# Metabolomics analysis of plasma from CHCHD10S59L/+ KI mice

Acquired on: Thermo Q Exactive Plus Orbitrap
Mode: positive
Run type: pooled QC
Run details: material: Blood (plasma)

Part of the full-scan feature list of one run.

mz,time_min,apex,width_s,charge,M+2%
61.041,15.67,5.2e5,1,-,-
83.061,15.68,1.6e6,84,-,-
132.066,15.68,5.7e5,1,-,-
256.095,15.68,7.6e5,9,-,-
396.264,15.69,5.7e5,5,2,-
112.076,15.70,5.7e5,5,1,-
132.066,15.71,5.4e5,2,-,-
61.041,15.71,5.6e5,2,-,-
182.986,15.72,1.5e6,1,1,33
141.959,15.72,8.2e5,1,-,-
86.061,15.72,5.6e5,2,-,-
100.076,15.72,4.1e5,21,-,-
114.092,15.72,5.6e5,7,-,-
302.726,15.73,8.4e5,5,2,-
119.090,15.73,4.4e5,27,-,-
282.280,15.74,1.1e6,1,-,-
296.259,15.74,5.2e5,1,-,-
88.076,15.75,1.7e6,88,-,-
72.082,15.75,7.8e5,20,-,-
126.103,15.75,6.6e5,8,-,-
102.056,15.75,7.9e5,2,-,-
132.066,15.76,5.8e5,4,-,-
86.061,15.76,5.7e5,2,-,-
70.066,15.76,4.0e5,77,-,-
102.056,15.78,6.9e5,7,-,-
74.061,15.79,5.3e5,6,-,-
114.092,15.79,5.1e5,8,-,-
61.041,15.80,5.5e5,5,-,-
112.076,15.82,5.6e5,2,-,-
61.041,15.82,5.2e5,3,-,-
131.090,15.82,4.9e5,50,-,-
407.754,15.85,5.0e5,6,1,-
86.061,15.87,6.4e5,18,-,-
74.061,15.88,5.6e5,7,-,-
61.041,15.89,5.4e5,2,-,-
100.076,15.89,4.0e5,8,-,-
102.056,15.90,6.3e5,5,-,-
132.066,15.91,6.3e5,2,-,-
112.076,15.91,5.7e5,16,-,-
61.041,15.92,5.6e5,1,-,-
258.111,15.92,4.9e5,5,1,-
61.041,15.93,5.6e5,2,-,-
132.066,15.95,6.2e5,3,-,-
61.041,15.97,5.5e5,4,-,-
119.090,15.97,4.1e5,4,-,-
227.114,15.97,1.1e6,4,-,-
74.061,15.97,5.2e5,6,-,-
102.056,15.99,5.6e5,3,-,-
114.092,15.99,5.4e5,6,-,-
132.066,16.01,6.3e5,3,-,-
102.056,16.03,5.1e5,2,-,-
132.066,16.05,6.0e5,5,-,-
119.090,16.05,4.1e5,14,-,-
74.061,16.05,4.9e5,5,-,-
188.176,16.09,1.1e6,5,1,-
171.149,16.09,4.7e5,437,-,-
100.076,16.10,4.6e5,31,-,-
132.066,16.12,5.3e5,2,-,-
61.041,16.13,5.4e5,5,-,-
61.041,16.15,5.5e5,2,-,-
132.066,16.17,5.1e5,2,-,-
112.076,16.18,5.3e5,5,-,-
61.041,16.19,5.7e5,3,-,-
112.076,16.19,5.6e5,2,-,-
74.061,16.22,5.6e5,7,-,-
112.076,16.29,5.7e5,16,-,-
132.066,16.29,4.9e5,5,-,-
102.056,16.29,4.0e5,7,-,-
376.727,16.31,6.9e5,4,2,-
383.735,16.32,4.9e5,5,-,-
125.000,16.34,4.3e5,1,-,-
125.000,16.37,1.1e6,1,-,-
336.088,16.37,2.2e6,9,1,-
105.111,16.38,7.3e5,2,-,-
61.041,16.38,6.6e5,10,-,-
119.090,16.39,5.0e5,54,-,-
280.093,16.40,2.2e6,5,-,-
184.074,16.40,2.1e6,5,1,-
125.000,16.40,1.9e6,1,-,-
296.067,16.40,8.9e5,5,-,-
86.097,16.40,5.0e5,2,-,-
58.066,16.40,6.6e5,3,-,-
98.985,16.41,7.5e5,5,-,-
603.114,16.42,1.2e6,6,1,-
594.119,16.42,8.0e5,6,-,-
257.999,16.43,7.3e5,3,-,-
114.092,16.43,6.1e5,20,-,-
61.041,16.44,6.5e5,4,-,-
120.102,16.45,4.2e5,17,-,-
74.097,16.45,7.1e5,7,-,-
132.066,16.46,4.2e5,3,-,-
95.061,16.48,4.6e5,3,-,-
132.066,16.50,4.6e5,2,-,-
95.061,16.50,4.3e5,3,-,-
83.061,16.50,1.3e6,63,-,-
132.066,16.52,4.7e5,12,-,-
191.103,16.52,4.2e5,31,-,-
294.102,16.54,1.8e6,47,1,3
235.093,16.54,1.8e6,47,-,-
112.076,16.56,5.7e5,4,-,-
161.129,16.56,5.4e5,7,-,-
182.986,16.56,2.0e6,1,1,32
141.959,16.56,1.1e6,1,-,-
144.982,16.56,8.6e5,1,-,-
139.988,16.56,6.4e5,1,-,-
523.856,16.56,5.5e5,1,1,39
113.964,16.56,5.2e5,1,-,-
494.813,16.56,5.2e5,1,-,-
159.969,16.56,4.1e5,1,-,-
500.840,16.57,4.6e5,1,1,46
112.076,16.61,5.7e5,3,-,-
112.076,16.62,5.5e5,2,-,-
74.061,16.66,5.6e5,19,-,-
61.041,16.69,5.2e5,2,-,-
132.066,16.71,4.5e5,2,-,-
282.280,16.71,4.3e5,2,1,-
86.061,16.72,6.0e5,41,-,-
132.066,16.75,4.5e5,6,1,-
61.041,16.81,5.5e5,20,-,-
112.076,16.82,5.8e5,12,-,-
114.092,16.83,5.3e5,15,-,-
132.066,16.87,4.4e5,6,-,-
114.092,16.89,5.4e5,14,-,-
112.076,16.94,5.2e5,8,-,-
382.248,16.95,4.8e5,5,-,-
132.066,17.01,4.2e5,5,-,-
112.076,17.04,5.7e5,4,-,-
86.061,17.05,6.1e5,21,-,-
132.066,17.06,4.0e5,5,-,-
305.135,17.07,5.2e5,1,-,-
141.959,17.11,6.9e5,12,-,-
500.840,17.11,4.8e5,2,1,-
523.856,17.11,4.1e5,3,1,-
74.061,17.13,5.4e5,30,-,-
61.041,17.18,5.6e5,10,-,-
336.658,17.18,6.9e5,8,2,-
112.076,17.19,5.7e5,22,-,-
114.092,17.19,5.1e5,5,-,-
119.090,17.19,4.0e5,4,-,-
114.092,17.22,4.6e5,2,-,-
258.111,17.23,1.1e6,3,-,-
61.041,17.24,5.6e5,23,-,-
184.986,17.25,6.0e5,3,-,-
74.061,17.25,4.7e5,38,-,-
523.856,17.25,4.5e5,3,1,-
86.061,17.26,5.7e5,19,-,-
114.092,17.29,5.0e5,4,-,-
60.045,17.31,4.5e5,43,-,-
114.092,17.33,4.9e5,27,-,-
74.097,17.34,6.9e5,81,-,-
368.232,17.34,7.5e5,5,2,-
182.986,17.45,2.6e6,1,1,81
490.818,17.45,2.2e6,1,1,21
258.111,17.45,2.2e6,1,1,-
494.813,17.45,2.1e6,1,1,-
303.884,17.45,2.0e6,1,-,-
139.988,17.45,1.8e6,1,-,-
104.108,17.45,1.7e6,1,-,-
223.989,17.45,1.7e6,1,-,-
471.797,17.45,1.5e6,1,-,-
470.813,17.45,1.4e6,1,1,-
527.851,17.45,1.2e6,2,1,14
504.835,17.45,1.2e6,2,1,17
141.959,17.45,1.1e6,1,-,-
181.989,17.45,1.1e6,1,-,-
144.982,17.45,1.0e6,1,-,-
488.823,17.45,9.6e5,1,1,-
453.786,17.45,8.9e5,1,-,-
523.856,17.45,8.3e5,2,1,37
186.957,17.45,7.9e5,1,-,-
486.824,17.45,7.8e5,2,1,-
186.981,17.45,7.2e5,2,-,-
500.840,17.45,7.2e5,2,1,42
113.964,17.45,7.0e5,1,-,-
128.951,17.45,6.7e5,2,-,-
140.996,17.45,6.6e5,1,-,-
299.890,17.45,6.4e5,1,-,-
141.984,17.45,6.3e5,2,-,-
169.978,17.45,6.1e5,1,-,-
200.973,17.45,5.8e5,2,-,-
140.962,17.45,5.6e5,1,-,-
512.823,17.45,5.6e5,1,-,-
143.959,17.45,5.6e5,2,-,-
146.981,17.45,5.3e5,1,-,-
467.803,17.45,5.2e5,1,1,65
86.061,17.45,5.1e5,4,-,-
158.962,17.45,5.0e5,2,-,-
116.972,17.45,4.8e5,2,-,-
482.830,17.45,4.6e5,2,1,107
154.991,17.45,4.6e5,1,-,-
199.988,17.45,4.5e5,1,-,-
507.845,17.45,4.3e5,2,1,-
159.969,17.45,4.1e5,1,-,-
508.829,17.45,5.4e5,2,1,21
204.124,17.48,1.1e6,1,-,-
162.113,17.48,8.0e5,1,-,-
132.077,17.48,4.5e5,1,-,-
331.055,17.48,4.5e5,2,1,-
320.219,17.49,5.4e5,3,1,-
258.111,17.51,3.1e6,2,1,-
